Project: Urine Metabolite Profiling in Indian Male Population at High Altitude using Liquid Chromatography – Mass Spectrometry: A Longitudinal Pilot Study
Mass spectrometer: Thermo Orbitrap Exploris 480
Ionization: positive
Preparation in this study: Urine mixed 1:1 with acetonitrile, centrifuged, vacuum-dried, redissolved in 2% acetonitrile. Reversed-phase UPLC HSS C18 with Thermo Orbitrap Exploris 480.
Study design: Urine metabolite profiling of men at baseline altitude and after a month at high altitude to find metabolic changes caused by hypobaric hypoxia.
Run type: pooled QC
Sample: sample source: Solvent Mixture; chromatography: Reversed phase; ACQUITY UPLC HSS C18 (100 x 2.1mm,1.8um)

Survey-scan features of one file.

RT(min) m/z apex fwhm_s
7.30 406.2439 2.3e6 10
7.32 446.2389 1.7e7 7
7.32 530.2962 1.6e7 4
7.32 301.2164 1.1e7 4
7.32 204.0867 5.8e6 7
7.32 355.2634 5.2e6 4
7.32 247.1330 4.3e6 10
7.32 379.2119 4.0e6 5
7.32 426.2853 3.5e6 6
7.32 501.2635 3.5e6 7
7.32 513.2698 3.1e6 28
7.32 547.3055 3.1e6 6
7.32 566.2234 3.1e6 4
7.32 397.2224 2.4e6 22
7.34 239.1643 1.1e7 13
7.34 483.1978 1.1e7 4
7.34 440.1917 7.4e6 4
7.34 147.0805 6.3e6 7
7.34 344.1971 5.4e6 4
7.34 369.2275 3.6e6 46
7.34 402.2489 3.4e6 9
7.34 387.2381 3.0e6 33
7.34 283.1906 3.0e6 33
7.34 197.1900 2.5e6 9
7.34 535.2534 2.3e6 5
7.35 615.3740 2.1e7 4
7.35 454.2652 1.4e7 6
7.35 632.4005 1.3e7 4
7.35 437.2386 1.2e7 5
7.35 401.2174 1.0e7 6
7.35 442.2075 1.0e7 5
7.35 419.2279 9.9e6 5
7.35 415.1967 9.5e6 7
7.35 222.1126 8.2e6 6
7.35 518.2960 8.0e6 6
7.35 318.1736 7.3e6 5
7.35 597.3637 5.6e6 4
7.35 386.2905 5.2e6 6
7.35 307.1907 4.6e6 8
7.35 371.2432 4.4e6 20
